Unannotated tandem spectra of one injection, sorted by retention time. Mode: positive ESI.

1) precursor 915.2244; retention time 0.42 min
331.0487 -> 100
623.1343 -> 96
624.1406 -> 20
332.0531 -> 13
349.0543 -> 9
625.1411 -> 9
315.0812 -> 8
337.0584 -> 8
287.0525 -> 7
629.1514 -> 6
333.0508 -> 4
661.1025 -> 3
305.0617 -> 2
288.0583 -> 2
627.1248 -> 2
626.1549 -> 2
243.0648 -> 2
623.0381 -> 2

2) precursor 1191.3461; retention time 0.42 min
315.0795 -> 100
293.0976 -> 41
607.1707 -> 25
316.0829 -> 11
623.1375 -> 9
608.1680 -> 7
915.2322 -> 6
624.1403 -> 4
899.2610 -> 4
294.1010 -> 3
331.0448 -> 3
609.1616 -> 2
317.0799 -> 2
295.1049 -> 2
629.1376 -> 1
585.1890 -> 1
900.2571 -> 1
916.2323 -> 1

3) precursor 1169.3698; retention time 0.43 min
293.0973 -> 100
585.1894 -> 24
294.1008 -> 10
877.2805 -> 6
586.1910 -> 6
587.1964 -> 3
295.1014 -> 2
160.0597 -> 2
878.2794 -> 2
315.0801 -> 1

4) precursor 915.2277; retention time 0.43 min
623.1360 -> 100
331.0493 -> 78
624.1358 -> 22
287.0537 -> 9
337.0547 -> 8
625.1337 -> 6
332.0516 -> 6
349.0559 -> 5
333.0522 -> 5
293.1012 -> 5
305.0619 -> 4
661.0768 -> 3
315.0773 -> 3
629.1514 -> 3
624.0593 -> 2
646.1327 -> 2
645.1223 -> 2
627.1417 -> 2

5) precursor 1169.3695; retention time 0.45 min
293.0977 -> 100
585.1884 -> 23
294.1008 -> 13
877.2798 -> 7
586.1900 -> 5
160.0593 -> 2
878.2822 -> 2
295.1029 -> 2
587.1887 -> 2

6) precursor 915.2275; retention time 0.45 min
623.1353 -> 100
331.0483 -> 81
624.1370 -> 30
332.0526 -> 13
337.0623 -> 9
287.0531 -> 8
293.0994 -> 6
625.1461 -> 5
333.0515 -> 5
315.0804 -> 5
349.0558 -> 5
629.1475 -> 3
661.0794 -> 3
627.1271 -> 2
645.1232 -> 2
662.0922 -> 2
628.1235 -> 2
269.0416 -> 1

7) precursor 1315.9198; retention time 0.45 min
293.0976 -> 100
585.1880 -> 23
877.2816 -> 13
294.0998 -> 10
586.1930 -> 9
1169.3651 -> 5
315.0787 -> 5
878.2910 -> 3
160.0617 -> 3
879.2896 -> 2
1170.3707 -> 1
132.0655 -> 1
587.2005 -> 1

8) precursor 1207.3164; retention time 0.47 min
623.1349 -> 100
331.0501 -> 34
293.0975 -> 26
624.1392 -> 25
915.2293 -> 23
315.0798 -> 23
629.1516 -> 23
337.0620 -> 8
916.2162 -> 7
625.1436 -> 6
917.2337 -> 6
349.0555 -> 6
332.0499 -> 5
645.1113 -> 5
333.0519 -> 3
305.0658 -> 3
627.1482 -> 3
631.1511 -> 3

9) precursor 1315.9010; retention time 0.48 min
293.0975 -> 100
585.1907 -> 19
294.0989 -> 14
877.2880 -> 9
1169.3633 -> 5
586.1924 -> 5
160.0589 -> 3
878.2783 -> 3
295.0999 -> 3
587.1995 -> 2
315.0768 -> 2
1170.3729 -> 2
879.2764 -> 1
1171.3696 -> 1

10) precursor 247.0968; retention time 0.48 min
160.0605 -> 100
132.0662 -> 57
114.0555 -> 12
212.0132 -> 8
188.0811 -> 8
158.0423 -> 6
160.0163 -> 6

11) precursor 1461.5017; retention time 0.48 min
293.0979 -> 100
585.1884 -> 28
877.2796 -> 18
294.1004 -> 15
586.1907 -> 12
878.2750 -> 5
1169.3760 -> 3
315.0822 -> 3
1170.3801 -> 2
160.0608 -> 2
295.1011 -> 2
587.1957 -> 2
1315.9209 -> 1
1169.8677 -> 1
880.2827 -> 1
588.2009 -> 1
1457.3097 -> 1

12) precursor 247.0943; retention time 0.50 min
160.0600 -> 100
247.0921 -> 46
132.0637 -> 33
114.0530 -> 9
102.0540 -> 9
161.0620 -> 8
147.0482 -> 5
189.0816 -> 3
132.0403 -> 3
203.1068 -> 3

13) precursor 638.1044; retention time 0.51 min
160.0603 -> 100
293.0985 -> 52
349.0158 -> 40
294.1063 -> 24
302.0240 -> 11
132.0627 -> 9
189.9711 -> 9
350.0272 -> 8
347.0283 -> 7
635.1412 -> 6
292.8250 -> 5
295.7441 -> 5

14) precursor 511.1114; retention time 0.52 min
331.0464 -> 100
287.0536 -> 29
269.0473 -> 16
332.0503 -> 15
331.0110 -> 13
349.0569 -> 9
305.0596 -> 8
225.0578 -> 8
127.8419 -> 7
197.0574 -> 7
288.0544 -> 7
511.1155 -> 6
261.0839 -> 6
293.0610 -> 6
244.0618 -> 5
179.0416 -> 4
293.0947 -> 4
352.4249 -> 3

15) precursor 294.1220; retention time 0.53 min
160.0599 -> 100
132.0649 -> 26
161.0629 -> 6
247.0924 -> 4
114.0536 -> 2
133.0685 -> 2
88.0384 -> 1

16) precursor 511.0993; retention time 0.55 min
331.0439 -> 100
332.0478 -> 41
287.0557 -> 21
225.0570 -> 13
349.0486 -> 11
322.2849 -> 10
350.0574 -> 10
269.0463 -> 9
182.0128 -> 7
244.0662 -> 7
293.1112 -> 6
331.2762 -> 6
180.0485 -> 6
199.0407 -> 6
251.0288 -> 6
217.0824 -> 4
331.1344 -> 4
305.0673 -> 3

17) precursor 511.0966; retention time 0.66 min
331.0427 -> 100
287.0522 -> 27
349.0556 -> 19
305.0672 -> 18
243.0637 -> 13
207.0474 -> 12
225.0549 -> 11
332.0507 -> 8
269.0453 -> 6
288.0690 -> 5
434.9995 -> 5
199.0376 -> 5
213.0533 -> 5
181.0671 -> 4
255.1011 -> 4
347.0190 -> 4
334.0478 -> 4
166.0944 -> 4

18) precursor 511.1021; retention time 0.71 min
331.0451 -> 100
349.0544 -> 24
287.0549 -> 24
225.0542 -> 18
332.0462 -> 16
269.0498 -> 7
346.0132 -> 6
243.0620 -> 6
181.0621 -> 5
305.0339 -> 5
271.0603 -> 5
207.0415 -> 5
244.0755 -> 4
136.9987 -> 4
349.0078 -> 4
433.0247 -> 4
368.9897 -> 3
126.9327 -> 3

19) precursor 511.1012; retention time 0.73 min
331.0443 -> 100
349.0526 -> 23
225.0559 -> 19
287.0585 -> 13
305.0694 -> 12
332.0453 -> 12
243.0625 -> 8
288.0564 -> 6
208.0503 -> 6
159.9185 -> 5
269.0220 -> 5
289.0571 -> 5
252.0371 -> 5
315.0849 -> 5
251.0403 -> 4
287.1271 -> 4
269.0542 -> 4
290.9928 -> 4

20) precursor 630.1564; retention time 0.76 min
337.0638 -> 100
293.0977 -> 43
315.0769 -> 21
338.0483 -> 10
627.1166 -> 6
610.0280 -> 5
335.0386 -> 5
160.0603 -> 5
291.0497 -> 4
627.5710 -> 4
175.0428 -> 4
628.1983 -> 4
339.9030 -> 3
346.2125 -> 3

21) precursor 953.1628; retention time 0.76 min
661.0881 -> 100
293.0974 -> 50
315.0810 -> 40
316.0826 -> 20
662.0811 -> 17
660.0677 -> 14
470.0344 -> 12
667.1298 -> 11
647.1059 -> 10
353.0205 -> 9
667.0444 -> 9
162.0611 -> 8
295.2374 -> 8
329.1394 -> 8
354.0385 -> 7
367.9902 -> 7
663.0886 -> 6
667.1786 -> 6

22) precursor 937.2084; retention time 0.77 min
645.1155 -> 100
353.0277 -> 39
349.0191 -> 28
315.0705 -> 23
350.0235 -> 19
318.2176 -> 17
690.0290 -> 15
293.0938 -> 14
318.1215 -> 14
331.0485 -> 14
354.0312 -> 14
316.0833 -> 13
160.0616 -> 12
294.0911 -> 12
359.0461 -> 11
629.1959 -> 11
355.0290 -> 11
604.9948 -> 11

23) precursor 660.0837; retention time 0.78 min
315.0797 -> 100
316.0816 -> 43
317.0756 -> 17
488.0335 -> 16
295.0300 -> 15
315.0230 -> 15
473.4326 -> 13
527.0361 -> 13
186.9496 -> 12
317.0596 -> 11
528.0460 -> 11
264.9778 -> 11
603.0850 -> 11
599.4868 -> 10
278.9958 -> 8
426.0448 -> 8
326.9705 -> 8

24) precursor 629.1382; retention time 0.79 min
337.0613 -> 100
293.1019 -> 31
294.0999 -> 22
626.1412 -> 16
315.0848 -> 15
204.0253 -> 14
335.0360 -> 12
338.0627 -> 11
606.9948 -> 10
293.0532 -> 7
506.0401 -> 7
371.0390 -> 7
133.0704 -> 6
160.0644 -> 6
454.9508 -> 5
295.1021 -> 4

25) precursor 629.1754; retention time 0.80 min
337.0624 -> 100
293.0991 -> 40
335.0313 -> 12
339.0676 -> 11
626.1361 -> 11
336.9860 -> 9
315.0809 -> 8
349.0584 -> 8
273.0119 -> 7
161.0676 -> 7
338.0622 -> 6
370.9899 -> 6
626.0209 -> 5

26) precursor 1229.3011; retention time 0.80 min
645.1212 -> 100
315.0769 -> 82
293.0936 -> 45
353.0268 -> 33
905.0460 -> 13
937.2404 -> 10
937.1716 -> 10
160.0611 -> 10
649.1276 -> 9
661.0599 -> 9
899.2843 -> 9
641.1087 -> 9
662.0840 -> 9
1005.1586 -> 9
294.2155 -> 8
643.1173 -> 8
686.0649 -> 8
878.2757 -> 8

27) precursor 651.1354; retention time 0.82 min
315.0792 -> 100
293.1024 -> 19
294.0982 -> 16
279.1331 -> 13
359.9806 -> 10
269.0474 -> 10
359.0356 -> 9
160.0513 -> 8
287.0506 -> 8
316.0806 -> 6
511.0725 -> 6
356.0360 -> 6

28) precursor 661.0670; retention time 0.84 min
315.0829 -> 100
331.0521 -> 26
316.0823 -> 25
280.9804 -> 20
387.0012 -> 18
343.0143 -> 17
243.9657 -> 16
314.8270 -> 16
550.0369 -> 15
142.9318 -> 14
622.0310 -> 14
411.1321 -> 13
474.0451 -> 13
524.0259 -> 12
368.9839 -> 12
345.0839 -> 11
585.7209 -> 9

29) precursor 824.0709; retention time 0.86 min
644.0145 -> 100
203.0498 -> 60
315.0842 -> 31
645.0067 -> 31
623.1337 -> 13
205.0581 -> 11
646.0062 -> 11
203.1503 -> 11
294.1099 -> 10
534.0685 -> 9
665.0131 -> 8
339.0170 -> 7
717.0039 -> 7
685.9363 -> 5

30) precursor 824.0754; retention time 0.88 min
644.0104 -> 100
203.0502 -> 58
315.0792 -> 26
645.0984 -> 24
739.0385 -> 10
204.0572 -> 9
316.0869 -> 8
644.8626 -> 8
745.0260 -> 7
755.9558 -> 6
780.9221 -> 6
645.0169 -> 5
685.0527 -> 5
645.7510 -> 5

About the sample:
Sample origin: Homo sapiens
Instrument: maXis
Preparation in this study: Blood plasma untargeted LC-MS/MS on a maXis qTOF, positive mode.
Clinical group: before antibiotics
Material: blood plasma
Method: LC-MS/MS positive mode maXis
Time: 000 min after dosing
Treatment: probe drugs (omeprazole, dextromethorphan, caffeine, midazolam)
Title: INN - Drug Metabolism Blood
Accession: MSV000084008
